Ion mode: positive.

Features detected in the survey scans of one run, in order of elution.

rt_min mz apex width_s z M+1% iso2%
0.07 145.958 1.3e1 2 - - -
0.08 107.081 4.1e0 4 - - -
0.10 112.027 4.1e0 5 - - -
0.10 102.949 4.1e0 3 - - -
0.11 102.096 2.3e1 26 - - -
0.11 186.968 1.9e1 5 - - -
0.11 114.981 7.5e0 3 - - -
0.13 140.959 5.1e0 3 - - -
0.14 139.970 1.6e1 9 - - -
0.15 128.039 4.1e0 4 - - -
0.17 155.007 2.9e1 11 - - -
0.17 111.034 6.1e0 5 - - -
0.17 160.994 5.1e0 4 - - -
0.18 157.039 4.4e0 5 - - -
0.19 111.977 7.1e0 9 - - -
0.19 281.046 6.1e0 5 - - -
0.19 179.072 4.1e0 5 - - -
0.20 117.937 1.1e1 6 - - -
0.20 303.893 6.1e0 4 - - -
0.20 154.968 5.1e0 4 - - -
0.22 143.964 1.6e1 8 - - -
0.23 186.964 2.2e1 4 - - -
0.23 262.862 3.1e0 4 - - -
0.24 118.943 1.2e1 4 - - -
0.25 128.956 2.1e1 4 - - -
0.25 149.961 1.0e1 3 - - -
0.28 153.964 5.1e0 4 - - -
0.30 258.897 8.2e0 3 - - -
0.32 111.028 5.1e0 6 - - -
0.33 107.073 5.1e0 5 - - -
0.34 142.971 1.5e1 5 - - -
0.34 145.960 1.4e1 5 - - -
0.35 201.017 1.6e1 2 - - -
0.35 135.954 1.2e1 8 - - -
0.35 241.889 9.1e0 4 - - -
0.35 223.069 4.1e0 4 - - -
0.36 143.966 1.8e1 7 - - -
0.36 118.944 9.1e0 5 - - -
0.38 158.967 3.8e1 7 - - -
0.39 155.010 2.8e1 7 - - -
0.39 142.967 2.0e1 7 - - -
0.40 128.036 4.6e0 4 - - -
0.40 100.933 4.1e0 7 - - -
0.41 159.974 7.1e0 5 - - -
0.44 144.968 6.1e0 5 - - -
0.45 143.962 2.2e1 6 - - -
0.46 143.968 1.7e1 6 - - -
0.46 115.975 6.1e0 11 - - -
0.48 117.941 1.9e1 17 - - -
0.49 105.972 4.1e0 7 - - -
0.51 139.967 1.7e1 10 - - -
0.52 128.958 3.0e1 6 - - -
0.52 128.040 5.1e0 4 - - -
0.52 101.969 4.1e0 6 - - -
0.53 107.075 4.1e0 5 - - -
0.54 130.974 2.5e1 9 - - -
0.54 159.971 5.1e0 6 - - -
0.55 140.957 5.1e0 9 - - -
0.57 143.966 1.5e1 4 - - -
0.57 184.990 6.1e0 6 - - -
0.59 135.953 1.4e1 4 - - -
0.60 128.957 1.9e1 4 - - -
0.61 258.900 1.4e1 5 - - -
0.61 201.021 1.3e1 5 - - -
0.62 158.970 4.2e1 14 - - -
0.62 128.034 4.1e0 6 - - -
0.63 281.064 8.1e0 4 - - -
0.63 114.979 8.1e0 4 - - -
0.64 155.009 2.6e1 11 - - -
0.65 113.970 4.3e1 5 - - -
0.66 118.948 1.0e1 5 - - -
0.68 146.171 3.9e1 4 - - -
0.70 526.916 4.4e1 2 - - -
0.70 100.028 4.0e1 3 - - -
0.70 105.008 3.2e1 3 - - -
0.70 171.074 2.8e1 4 - - -
0.70 613.893 2.6e1 3 - - -
0.70 701.805 1.6e1 3 - - -
0.70 611.894 1.3e1 3 - - -
0.71 273.983 4.2e1 3 - - -
0.71 528.898 3.0e1 3 - - -
0.71 149.957 2.9e1 4 - - -
0.71 327.904 2.3e1 3 - - -
0.71 497.921 2.1e1 4 - - -
0.71 285.902 1.9e1 3 - - -
0.71 483.865 1.6e1 3 - - -
0.71 160.993 7.1e0 5 - - -
0.72 246.035 2.0e1 3 - - -
0.72 783.835 6.5e0 4 - - -
0.73 300.907 3.1e1 4 - - -
0.73 115.995 2.0e1 4 - - -
0.73 151.955 1.7e1 3 - - -
0.73 222.912 1.6e1 4 - - -
0.79 1091.488 3.9e1 4 - - -
0.79 1520.315 2.9e1 4 - - -
0.79 949.586 2.6e1 5 - - -
0.80 450.760 3.7e1 4 - - -
0.83 296.077 3.6e1 2 - - -
0.85 145.051 1.7e1 3 - - -
0.88 277.041 1.9e1 3 - - -
